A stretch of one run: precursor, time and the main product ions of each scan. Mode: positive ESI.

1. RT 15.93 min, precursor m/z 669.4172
VERY STRONG: [611.4296]
STRONG: [584.0151]
MEDIUM: [651.7991; 650.8502; 497.0544; 405.4254; 362.9672]
WEAK: [586.9806; 283.3260; 593.5601]

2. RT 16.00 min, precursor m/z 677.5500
VERY STRONG: [184.0732]
MEDIUM: [185.0768; 186.0776]

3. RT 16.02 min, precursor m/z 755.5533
VERY STRONG: [184.0732]
STRONG: [638.4512]
MEDIUM: [514.4589; 185.0770]
WEAK: [570.5469; 697.5254; 124.9998]

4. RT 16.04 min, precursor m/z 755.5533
VERY STRONG: [570.5346]
STRONG: [697.5311]
MEDIUM: [184.0162]

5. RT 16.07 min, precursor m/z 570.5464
VERY STRONG: [272.3115]
STRONG: [225.2019]
MEDIUM: [254.3068; 328.3344; 496.5548]
WEAK: [135.1045; 149.1282; 123.1198; 137.0950; 207.2450]

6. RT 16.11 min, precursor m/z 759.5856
VERY STRONG: [699.3973; 700.5200]
STRONG: [570.5486; 184.0745; 701.5483]
MEDIUM: [731.6079; 742.4538; 572.5794; 741.8259; 618.4718]

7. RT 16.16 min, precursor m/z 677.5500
VERY STRONG: [184.0733]
MEDIUM: [185.0770; 186.0777]
WEAK: [124.9997]

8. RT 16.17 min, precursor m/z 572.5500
VERY STRONG: [273.2482; 272.2548]
STRONG: [225.1500; 226.1756]
MEDIUM: [255.2326; 497.4915; 254.2230; 329.2728; 328.2873; 135.0563]

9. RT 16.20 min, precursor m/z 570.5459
VERY STRONG: [272.2221]
STRONG: [225.1571]
MEDIUM: [328.2370; 254.2577; 496.4440; 134.9883]
WEAK: [271.2892; 149.1002; 137.1660; 123.0742]

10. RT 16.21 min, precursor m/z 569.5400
VERY STRONG: [272.3148]
STRONG: [225.1947]
MEDIUM: [254.2990; 496.4870; 328.3577]
WEAK: [135.0697; 149.1124; 123.1096; 137.0941; 121.0762]

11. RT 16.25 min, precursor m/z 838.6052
VERY STRONG: [802.5087]
MEDIUM: [780.5221]
WEAK: [803.4583; 698.6222; 779.5598; 820.6819; 653.5865; 806.5760; 549.0922]

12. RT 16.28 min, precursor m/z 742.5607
VERY STRONG: [619.4271]
MEDIUM: [184.0792; 618.4607]
WEAK: [570.5411; 683.4057; 724.6086; 698.6296; 684.5101; 697.4866]

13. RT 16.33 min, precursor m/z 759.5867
VERY STRONG: [759.5881]
STRONG: [715.7152; 635.3762; 700.4100; 699.5584; 676.9313; 576.4968]
MEDIUM: [742.6578; 574.5242; 741.5151]

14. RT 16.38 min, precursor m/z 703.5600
VERY STRONG: [184.0491]
MEDIUM: [185.0373; 685.5869]
WEAK: [186.0557; 684.5553]

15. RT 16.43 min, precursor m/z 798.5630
VERY STRONG: [184.0629]
MEDIUM: [503.2740; 740.5338; 680.4499]
WEAK: [444.2222; 650.4657; 739.8684; 613.5363; 781.5842]

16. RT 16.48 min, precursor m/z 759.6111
VERY STRONG: [576.4953; 184.0732]
WEAK: [414.1969; 295.7103; 519.5074; 698.9183]

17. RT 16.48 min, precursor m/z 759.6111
VERY STRONG: [700.4429]
MEDIUM: [576.5046; 715.6404]
WEAK: [701.6358; 621.0878; 500.3690; 723.4838; 184.0894; 724.5323; 741.6458]

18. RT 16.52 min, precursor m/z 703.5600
VERY STRONG: [184.0294]
STRONG: [185.0218]
MEDIUM: [685.6159; 186.0551]

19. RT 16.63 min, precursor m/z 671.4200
VERY STRONG: [612.4443]
STRONG: [613.4707]
MEDIUM: [611.8081; 653.7221; 611.0037]
WEAK: [540.5490; 589.6072; 489.2350; 499.3377; 303.3279]

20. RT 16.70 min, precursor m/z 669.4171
VERY STRONG: [611.4340]
MEDIUM: [311.2466; 612.2599; 634.9423]
WEAK: [633.3591; 651.4944; 571.6780; 283.2437; 620.2339; 605.6259]

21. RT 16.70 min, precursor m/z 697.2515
VERY STRONG: [638.4332]
MEDIUM: [517.5672; 516.6036]
WEAK: [534.5179; 679.5934; 535.5204; 654.5245; 639.4316; 514.5631; 612.1586]

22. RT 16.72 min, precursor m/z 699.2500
VERY STRONG: [612.4254]
MEDIUM: [639.4629; 611.4374]
WEAK: [640.6806; 681.5692]

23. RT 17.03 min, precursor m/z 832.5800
VERY STRONG: [184.0419]
MEDIUM: [185.0454; 750.6365]
WEAK: [186.1053; 470.2660]

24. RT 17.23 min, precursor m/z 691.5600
VERY STRONG: [184.0733]
MEDIUM: [185.0770; 186.0777]
WEAK: [124.9997]

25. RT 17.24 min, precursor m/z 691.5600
VERY STRONG: [184.0302]
STRONG: [185.0293]
MEDIUM: [186.0157; 673.5555]

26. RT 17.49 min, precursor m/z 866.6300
VERY STRONG: [808.6136]
STRONG: [828.5443]
MEDIUM: [848.5823; 807.7808; 795.5558]
WEAK: [830.6229; 806.6078; 643.5453; 829.5701; 723.8865]

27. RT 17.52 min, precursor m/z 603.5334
VERY STRONG: [603.5273]
STRONG: [319.2258; 263.1869]
MEDIUM: [267.2040; 529.5244; 245.1815]
WEAK: [163.0827; 249.2612; 175.1569; 149.1918]

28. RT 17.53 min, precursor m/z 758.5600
VERY STRONG: [184.0726]
MEDIUM: [185.0622]
WEAK: [186.0596]

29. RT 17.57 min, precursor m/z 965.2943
VERY STRONG: [907.5088]
STRONG: [879.6622; 802.6983]
MEDIUM: [880.6071; 828.6643; 829.6293; 878.9399; 904.6976; 906.7889; 803.5800]

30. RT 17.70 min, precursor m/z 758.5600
VERY STRONG: [184.0266]
MEDIUM: [185.0258; 186.0228]

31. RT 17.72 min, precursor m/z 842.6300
VERY STRONG: [784.6750]
STRONG: [804.6344]
MEDIUM: [805.6628; 783.6467]

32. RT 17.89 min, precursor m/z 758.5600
VERY STRONG: [184.0616]
MEDIUM: [185.0452; 186.0532]

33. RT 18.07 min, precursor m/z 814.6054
VERY STRONG: [184.0731]
MEDIUM: [342.3065; 629.5419]
WEAK: [341.3053; 703.2119; 674.7188; 343.3015; 431.4769; 401.9950; 801.8255]

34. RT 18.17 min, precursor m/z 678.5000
VERY STRONG: [537.4807]
MEDIUM: [536.5283; 535.4937]

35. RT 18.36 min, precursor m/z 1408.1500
VERY STRONG: [704.5750; 703.6083; 887.6504]
STRONG: [886.6442]
MEDIUM: [705.5580; 888.6233]
WEAK: [718.5829; 717.5796; 686.5764; 685.5781]

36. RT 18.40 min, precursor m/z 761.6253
VERY STRONG: [184.1310; 703.6716]
STRONG: [743.6524]
MEDIUM: [732.6716; 729.7243; 521.3365; 742.1243; 503.2183; 637.1361; 610.0361]

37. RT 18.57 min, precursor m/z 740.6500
VERY STRONG: [184.0835]
MEDIUM: [185.0766; 722.7236]
WEAK: [186.0992; 710.8546]

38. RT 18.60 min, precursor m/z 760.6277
VERY STRONG: [577.5633]
STRONG: [701.5555]
MEDIUM: [146.9819]

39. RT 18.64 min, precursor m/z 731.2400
VERY STRONG: [184.0732]
STRONG: [237.0792]
MEDIUM: [238.0795; 185.0768]

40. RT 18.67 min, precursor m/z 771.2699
VERY STRONG: [184.0430]
MEDIUM: [185.0619; 388.2367]
WEAK: [713.4086; 712.4860; 647.6270; 385.2747]

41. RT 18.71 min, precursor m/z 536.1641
VERY STRONG: [281.0509; 299.0615]
STRONG: [149.0448; 415.0363]
MEDIUM: [344.9761; 341.0179; 221.0845; 359.0283; 326.9655; 223.0637]

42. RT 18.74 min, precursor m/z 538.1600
VERY STRONG: [149.0448; 283.0482; 301.0586; 281.0508; 417.0345; 299.0615]
STRONG: [300.0620; 282.0515; 346.9742]
MEDIUM: [151.0416]

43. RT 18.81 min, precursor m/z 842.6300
VERY STRONG: [784.7300]
MEDIUM: [783.6944; 804.6589]
WEAK: [805.6843]

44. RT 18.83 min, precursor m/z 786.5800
VERY STRONG: [184.0733]
STRONG: [186.0777; 185.0770]
WEAK: [187.0812; 124.9998]

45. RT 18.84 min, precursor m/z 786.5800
VERY STRONG: [184.0124]
STRONG: [185.0122; 186.0285]
WEAK: [187.0279; 743.4994; 645.5974]

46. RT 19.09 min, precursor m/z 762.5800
VERY STRONG: [184.0732]
STRONG: [185.0769; 186.0777]
MEDIUM: [187.0810]
WEAK: [124.9996]

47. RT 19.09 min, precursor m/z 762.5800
VERY STRONG: [184.0521]
STRONG: [186.0780; 185.0478]
MEDIUM: [187.0744]

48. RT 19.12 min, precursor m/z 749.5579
VERY STRONG: [184.1214]
STRONG: [390.1857; 391.2855]
MEDIUM: [388.0840; 389.0957; 731.6481; 620.9673]
WEAK: [362.3945; 715.7590; 359.1849]

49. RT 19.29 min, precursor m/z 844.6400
VERY STRONG: [786.6166]
MEDIUM: [806.6591; 785.6876]
WEAK: [807.6666; 784.5957]

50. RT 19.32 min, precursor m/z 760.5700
VERY STRONG: [184.0842]
MEDIUM: [185.1010; 186.1155]

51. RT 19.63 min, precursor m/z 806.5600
VERY STRONG: [623.5008]
STRONG: [747.4938; 146.9817; 806.5677]
MEDIUM: [601.5188]
WEAK: [184.0731]

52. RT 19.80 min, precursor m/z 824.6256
VERY STRONG: [766.6772]
MEDIUM: [765.6215; 544.4347]
WEAK: [764.8318; 184.1546; 792.5251; 683.9836]

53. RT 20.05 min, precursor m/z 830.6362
VERY STRONG: [647.5618]
STRONG: [771.5520; 184.0732]
MEDIUM: [146.9814; 646.5429]
WEAK: [445.2627; 185.0765; 222.1707; 323.0352; 625.5258]

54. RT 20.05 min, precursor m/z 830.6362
VERY STRONG: [771.5243]
STRONG: [772.5709]
MEDIUM: [647.5323]
WEAK: [770.8076; 504.3942]

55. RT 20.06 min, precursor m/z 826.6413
VERY STRONG: [768.6054; 767.4824]
MEDIUM: [808.6538; 464.4263]
WEAK: [629.5200; 627.6353; 184.0533; 643.6290; 734.6070; 601.5985]

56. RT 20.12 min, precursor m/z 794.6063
VERY STRONG: [184.0627]
STRONG: [735.5272]
MEDIUM: [611.5076]

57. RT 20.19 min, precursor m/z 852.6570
VERY STRONG: [794.7692]
WEAK: [711.6424; 793.7487; 795.7368; 548.1841; 464.4540; 670.7727; 667.6964; 816.7903; 832.6232]

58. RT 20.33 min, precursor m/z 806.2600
VERY STRONG: [237.0792]
MEDIUM: [238.0796; 239.0757; 184.0731]
WEAK: [311.0974; 223.0638]

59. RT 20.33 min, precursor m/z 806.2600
VERY STRONG: [757.2424]
MEDIUM: [237.0877; 756.6249]
WEAK: [238.0351; 747.6381; 239.0653; 755.7804]

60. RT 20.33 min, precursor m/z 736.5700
VERY STRONG: [184.0732]
MEDIUM: [185.0769; 186.0776]
WEAK: [124.9997]

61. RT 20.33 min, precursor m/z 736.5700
VERY STRONG: [184.0549]
MEDIUM: [185.0114; 186.0188]

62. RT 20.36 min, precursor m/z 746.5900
VERY STRONG: [184.0454]
MEDIUM: [185.0417; 703.5096; 186.0331]
WEAK: [605.6375]

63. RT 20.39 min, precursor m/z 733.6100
VERY STRONG: [184.0731]
MEDIUM: [185.0768; 186.0774]

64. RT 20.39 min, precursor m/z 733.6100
VERY STRONG: [184.0209]
MEDIUM: [185.0511; 715.5856]
WEAK: [186.0741]

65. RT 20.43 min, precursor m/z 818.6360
VERY STRONG: [760.5641]
MEDIUM: [759.5259; 183.9722]

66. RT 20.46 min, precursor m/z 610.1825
VERY STRONG: [355.0699]
STRONG: [221.0845; 285.0096]
MEDIUM: [281.0511; 149.0449; 299.0616; 400.9847; 239.0951]
WEAK: [266.9992; 415.0366]

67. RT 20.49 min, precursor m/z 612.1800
VERY STRONG: [357.0676]
STRONG: [355.0697; 221.0844; 285.0093; 356.0705; 149.0447; 287.0067]
MEDIUM: [402.9825; 281.0510; 299.0612]

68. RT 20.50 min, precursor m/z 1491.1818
VERY STRONG: [943.6790]
STRONG: [760.5850; 731.6140]
WEAK: [774.6263]

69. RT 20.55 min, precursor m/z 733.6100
VERY STRONG: [184.0732]
MEDIUM: [185.0769; 186.0776]

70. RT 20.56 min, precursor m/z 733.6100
VERY STRONG: [184.0629]
MEDIUM: [185.0635; 715.7219; 186.0690]

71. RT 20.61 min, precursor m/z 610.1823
VERY STRONG: [355.0697]
STRONG: [221.0844]
MEDIUM: [285.0096; 281.0509; 299.0614; 149.0448; 400.9843; 239.0949; 415.0363]
WEAK: [266.9991]

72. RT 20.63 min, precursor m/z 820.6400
VERY STRONG: [184.0207; 761.5270]
MEDIUM: [762.6852; 637.5723; 782.6069]
WEAK: [783.6797]

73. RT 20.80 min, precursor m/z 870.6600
VERY STRONG: [812.6556]
MEDIUM: [811.6498; 832.6630]
WEAK: [833.6951; 810.8831]

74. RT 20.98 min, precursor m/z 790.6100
VERY STRONG: [184.0732]
STRONG: [186.0776; 185.0768]
WEAK: [187.0812; 124.9997]

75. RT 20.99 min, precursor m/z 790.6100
VERY STRONG: [183.9837]
STRONG: [186.0065; 184.9963]
WEAK: [187.0166]

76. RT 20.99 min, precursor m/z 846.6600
VERY STRONG: [788.6738]
MEDIUM: [808.5668; 787.5818; 183.9951]

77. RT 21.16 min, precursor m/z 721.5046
VERY STRONG: [184.0730]
MEDIUM: [607.3901; 551.3281; 280.3003; 185.0767]
WEAK: [670.8199; 495.2664; 281.3045; 124.1480; 207.2544]

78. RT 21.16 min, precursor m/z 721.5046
VERY STRONG: [184.0251]
STRONG: [280.3152; 721.5145; 597.6823]
MEDIUM: [185.0475; 663.5824; 596.7947]
WEAK: [434.1121; 607.4833; 677.6257]

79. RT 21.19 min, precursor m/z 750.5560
VERY STRONG: [551.3284]
STRONG: [607.3914; 495.2654]
MEDIUM: [184.0733; 663.4537; 146.9818]
WEAK: [185.0770; 626.5183; 604.5383; 625.5162]

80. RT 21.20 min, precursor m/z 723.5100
VERY STRONG: [664.4957]
STRONG: [663.4110]
MEDIUM: [599.5269]
WEAK: [607.5798; 608.5562; 184.1007; 665.5963]

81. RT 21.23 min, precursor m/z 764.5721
VERY STRONG: [378.2247]
STRONG: [387.2754]
MEDIUM: [404.2532; 746.5421]
WEAK: [623.5004; 361.2253; 280.3017; 184.0993]

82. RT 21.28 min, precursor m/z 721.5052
VERY STRONG: [184.0732]
MEDIUM: [185.0772; 186.0771]
WEAK: [495.2437; 624.7916; 196.0607; 109.9795; 162.1718; 95.9501; 183.8897]

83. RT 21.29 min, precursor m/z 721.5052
VERY STRONG: [184.0737]
MEDIUM: [185.1524; 663.6742]
WEAK: [575.2995; 597.4133; 439.5159; 187.1882; 186.1909; 435.3388; 703.9835]

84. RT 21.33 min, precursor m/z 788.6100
VERY STRONG: [184.0389]
MEDIUM: [185.0121]
WEAK: [186.0465]

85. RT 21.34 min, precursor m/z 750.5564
VERY STRONG: [184.0731]
STRONG: [551.3286; 607.3906; 495.2654]
MEDIUM: [185.0770; 146.9817]
WEAK: [186.0777; 663.4525; 626.5202; 604.5410]

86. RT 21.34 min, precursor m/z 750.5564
VERY STRONG: [663.4079]
MEDIUM: [626.4782; 607.3744]
WEAK: [390.1838; 183.9935]

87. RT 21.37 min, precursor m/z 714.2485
VERY STRONG: [378.2662; 237.0804]
MEDIUM: [337.2802; 311.1228; 371.0836; 696.5724]
WEAK: [355.1568; 459.1321; 445.1054; 385.1754]

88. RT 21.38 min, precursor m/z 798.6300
VERY STRONG: [184.0331]
STRONG: [738.5176]
MEDIUM: [739.5186; 185.0077]
WEAK: [614.5833; 737.5886; 186.0103; 615.5195; 656.0795]

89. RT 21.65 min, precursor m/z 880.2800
VERY STRONG: [237.0791]
MEDIUM: [238.0795; 239.0757]
WEAK: [223.0639; 311.0977; 163.0604]

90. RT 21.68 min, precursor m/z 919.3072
VERY STRONG: [834.6345]
MEDIUM: [860.7287; 859.7944]
WEAK: [836.6771; 861.6093; 775.7300]

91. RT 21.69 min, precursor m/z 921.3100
VERY STRONG: [835.5506]
STRONG: [836.6492]
MEDIUM: [861.4387; 862.6874]
WEAK: [643.3107; 524.2148; 838.6201; 768.6226; 706.4429; 308.0569]

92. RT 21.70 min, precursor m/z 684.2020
VERY STRONG: [341.0182; 359.0285; 355.0701]
STRONG: [221.0846; 429.0892; 225.0431; 149.0449]
MEDIUM: [285.0098; 239.0952; 400.9849]

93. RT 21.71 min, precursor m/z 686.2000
VERY STRONG: [361.0260; 343.0157; 341.0175; 359.0281; 355.0697; 221.0844]
STRONG: [357.0678; 149.0448; 431.0869; 342.0184]

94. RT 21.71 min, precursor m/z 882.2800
VERY STRONG: [237.0791]
STRONG: [239.0757; 238.0798]
MEDIUM: [240.0774]
WEAK: [223.0628; 163.0606; 313.0950; 241.0714; 311.0977]

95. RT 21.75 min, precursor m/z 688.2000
VERY STRONG: [361.0261; 343.0153; 357.0683]
STRONG: [149.0448; 362.0264; 363.0243; 221.0844; 433.0837; 360.0288; 345.0139]

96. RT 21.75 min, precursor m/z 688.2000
VERY STRONG: [431.0715; 433.0867]
STRONG: [432.1046]
MEDIUM: [430.1443; 357.0701; 429.0846; 343.0112; 359.0711]
WEAK: [358.0529; 355.1296]

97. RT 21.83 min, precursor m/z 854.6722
VERY STRONG: [796.6757]
STRONG: [769.6653; 794.6877]
MEDIUM: [795.6728; 836.7027; 793.7441; 825.1691]
WEAK: [819.9113; 492.3914; 753.6859]

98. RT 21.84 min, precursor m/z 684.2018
VERY STRONG: [359.0285; 341.0180; 355.0700]
STRONG: [221.0846; 429.0889; 149.0449; 225.0431]
MEDIUM: [285.0096; 239.0951; 400.9844]

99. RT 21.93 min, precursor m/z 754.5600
VERY STRONG: [393.2494]
STRONG: [392.2613; 394.2316]
MEDIUM: [736.5275; 362.2340; 361.2273; 363.2119]
WEAK: [735.5552]

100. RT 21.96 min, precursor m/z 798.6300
VERY STRONG: [184.0536]
MEDIUM: [185.0333]

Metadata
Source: Homo sapiens
Mass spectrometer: LTQ Velos ETD
Material: blood plasma
Clinical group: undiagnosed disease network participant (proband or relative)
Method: LC-MS/MS lipidomics positive mode
Dataset: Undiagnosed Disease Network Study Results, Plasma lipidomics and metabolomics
